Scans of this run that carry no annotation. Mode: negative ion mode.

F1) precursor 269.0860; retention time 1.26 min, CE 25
Large (> 33 %) | 89.023

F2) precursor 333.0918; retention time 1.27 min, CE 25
Large (> 33 %) | 89.023
Medium (8–33 %) | 112.984; 243.060; 265.146
Small (≤ 8 %) | 110.023; 200.054

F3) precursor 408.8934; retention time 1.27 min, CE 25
Large (> 33 %) | 89.023; 157.010
Medium (8–33 %) | 112.984; 172.984; 230.104
Small (≤ 8 %) | 144.956; 188.947; 289.053

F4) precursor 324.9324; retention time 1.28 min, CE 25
Large (> 33 %) | 89.023; 157.010
Medium (8–33 %) | 145.061; 172.983; 267.072
Small (≤ 8 %) | 112.984; 123.950; 130.965; 159.936; 188.947; 293.787; 307.188

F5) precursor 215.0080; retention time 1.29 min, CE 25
Large (> 33 %) | 215.008
Small (≤ 8 %) | 215.047; 215.057; 215.126

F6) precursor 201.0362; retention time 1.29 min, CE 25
Large (> 33 %) | 89.023
Medium (8–33 %) | 201.036

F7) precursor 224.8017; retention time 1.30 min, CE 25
Large (> 33 %) | 224.801
Medium (8–33 %) | 89.023
Small (≤ 8 %) | 96.958; 101.022; 112.984; 113.023; 126.903; 131.011; 142.843; 157.010; 181.159

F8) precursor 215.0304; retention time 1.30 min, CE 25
Large (> 33 %) | 215.008
Small (≤ 8 %) | 214.959; 215.047; 215.056; 215.126

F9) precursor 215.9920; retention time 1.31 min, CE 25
Large (> 33 %) | 215.991
Small (≤ 8 %) | 89.023; 104.033; 144.007; 148.042

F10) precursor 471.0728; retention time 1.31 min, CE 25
Large (> 33 %) | 128.958; 161.044; 218.981
Medium (8–33 %) | 89.023; 90.979; 97.064; 174.955; 179.054; 221.065; 255.233; 305.026

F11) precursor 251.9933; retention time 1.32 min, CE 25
Large (> 33 %) | 124.006
Medium (8–33 %) | 168.026
Small (≤ 8 %) | 89.023

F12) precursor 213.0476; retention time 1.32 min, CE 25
Large (> 33 %) | 145.060
Small (≤ 8 %) | 127.050; 128.958; 169.085; 169.122; 197.990

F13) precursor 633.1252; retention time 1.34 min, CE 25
Large (> 33 %) | 128.958; 161.044; 383.117; 467.077
Medium (8–33 %) | 101.023; 179.054; 213.047; 221.066; 305.026; 595.423

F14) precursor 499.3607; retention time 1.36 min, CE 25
Large (> 33 %) | 125.095; 187.095; 243.121; 255.230; 261.131
Medium (8–33 %) | 83.013; 89.023; 110.943; 117.947; 144.907; 157.010; 218.981; 263.006; 279.907; 346.275; 499.363

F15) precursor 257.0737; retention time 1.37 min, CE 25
Large (> 33 %) | 89.023; 145.060
Small (≤ 8 %) | 126.903; 127.050; 144.958; 188.948; 210.948; 239.164

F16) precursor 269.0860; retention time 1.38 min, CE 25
Large (> 33 %) | 89.023

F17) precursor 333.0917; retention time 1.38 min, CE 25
Large (> 33 %) | 89.023
Medium (8–33 %) | 112.984; 243.060
Small (≤ 8 %) | 124.006; 200.055; 265.146

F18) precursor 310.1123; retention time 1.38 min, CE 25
Large (> 33 %) | 89.023
Medium (8–33 %) | 101.023; 119.033
Small (≤ 8 %) | 100.038; 226.011; 292.199

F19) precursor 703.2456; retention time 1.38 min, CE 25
Large (> 33 %) | 619.286
Medium (8–33 %) | 152.994; 241.009; 303.232; 315.048
Small (≤ 8 %) | 110.937; 112.983; 144.896; 450.887

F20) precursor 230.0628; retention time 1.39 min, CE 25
Large (> 33 %) | 89.023; 118.049
Medium (8–33 %) | 99.924; 185.960; 230.061
Small (≤ 8 %) | 146.063; 186.037

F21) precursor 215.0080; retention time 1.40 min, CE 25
Large (> 33 %) | 215.008
Small (≤ 8 %) | 214.960; 214.969; 215.047; 215.057; 215.125

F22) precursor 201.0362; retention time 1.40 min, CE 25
Large (> 33 %) | 89.023
Medium (8–33 %) | 201.036

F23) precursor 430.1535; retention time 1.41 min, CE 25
Large (> 33 %) | 89.023
Medium (8–33 %) | 119.878; 135.029; 229.074; 252.873; 267.071

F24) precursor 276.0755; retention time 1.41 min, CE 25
Large (> 33 %) | 276.075
Medium (8–33 %) | 124.006; 156.033; 186.044; 216.054
Small (≤ 8 %) | 89.023; 116.857; 145.059; 192.016; 230.013; 231.020; 262.851; 268.285; 269.766

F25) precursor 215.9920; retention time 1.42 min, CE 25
Large (> 33 %) | 215.991
Small (≤ 8 %) | 89.023; 104.034; 144.007

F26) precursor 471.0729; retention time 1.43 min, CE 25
Large (> 33 %) | 128.958; 161.044; 218.980
Medium (8–33 %) | 89.022; 97.064; 101.023; 113.024; 130.009; 174.954; 179.054; 212.244; 221.066; 255.231; 305.027; 318.906; 387.245

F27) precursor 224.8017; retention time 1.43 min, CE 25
Large (> 33 %) | 224.802
Medium (8–33 %) | 89.023
Small (≤ 8 %) | 96.958; 112.984; 124.006; 126.903; 131.011; 157.010; 202.075

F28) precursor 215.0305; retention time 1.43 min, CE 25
Large (> 33 %) | 215.008
Small (≤ 8 %) | 214.958; 215.047; 215.056; 215.126

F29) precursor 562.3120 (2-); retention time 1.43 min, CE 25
Large (> 33 %) | 277.215; 502.292
Small (≤ 8 %) | 98.264; 101.287; 119.673; 126.211; 242.076

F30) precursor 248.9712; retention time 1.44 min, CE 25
Large (> 33 %) | 248.971
Medium (8–33 %) | 112.984
Small (≤ 8 %) | 107.869; 142.990; 151.024; 164.925; 180.910; 181.049; 203.012; 226.860; 226.885

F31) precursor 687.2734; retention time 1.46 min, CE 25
Large (> 33 %) | 152.994; 303.231; 619.286
Medium (8–33 %) | 241.009; 315.048
Small (≤ 8 %) | 185.879; 232.137; 300.227; 434.106

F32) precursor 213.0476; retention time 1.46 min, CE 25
Large (> 33 %) | 145.060
Medium (8–33 %) | 197.991
Small (≤ 8 %) | 127.049; 169.086; 169.121

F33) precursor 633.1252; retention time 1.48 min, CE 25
Large (> 33 %) | 112.998; 144.891; 161.044; 211.115; 227.761; 227.783; 383.119; 580.524

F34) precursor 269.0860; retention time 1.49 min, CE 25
Large (> 33 %) | 89.023

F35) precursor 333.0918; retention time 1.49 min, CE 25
Large (> 33 %) | 89.023
Medium (8–33 %) | 112.984; 243.060
Small (≤ 8 %) | 200.054; 265.147

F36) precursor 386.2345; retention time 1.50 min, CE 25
Large (> 33 %) | 386.234
Small (≤ 8 %) | 127.929; 142.050; 144.886; 375.046

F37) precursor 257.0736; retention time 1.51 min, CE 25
Large (> 33 %) | 145.060
Medium (8–33 %) | 89.023; 144.958; 210.947; 228.957; 257.074
Small (≤ 8 %) | 126.903; 127.049; 128.033; 182.953; 188.948; 239.165

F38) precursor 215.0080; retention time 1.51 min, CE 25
Large (> 33 %) | 215.008
Small (≤ 8 %) | 214.969; 215.047; 215.057; 215.127

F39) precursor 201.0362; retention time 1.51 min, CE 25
Large (> 33 %) | 89.023
Medium (8–33 %) | 201.036

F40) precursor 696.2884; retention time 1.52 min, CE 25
Large (> 33 %) | 128.958; 327.230; 552.307
Medium (8–33 %) | 124.005; 283.241; 552.801; 588.752
Small (≤ 8 %) | 675.833

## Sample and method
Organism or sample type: Mus musculus
Instrument: Thermo Q Exactive Plus Orbitrap
Preparation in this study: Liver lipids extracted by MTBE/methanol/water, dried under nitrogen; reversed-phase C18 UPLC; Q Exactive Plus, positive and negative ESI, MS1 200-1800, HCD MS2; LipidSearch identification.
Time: 16 weeks
Treatment: high-fat diet
Material: liver
Genotype: wild type
Method: negative mode, reversed phase C18
Title: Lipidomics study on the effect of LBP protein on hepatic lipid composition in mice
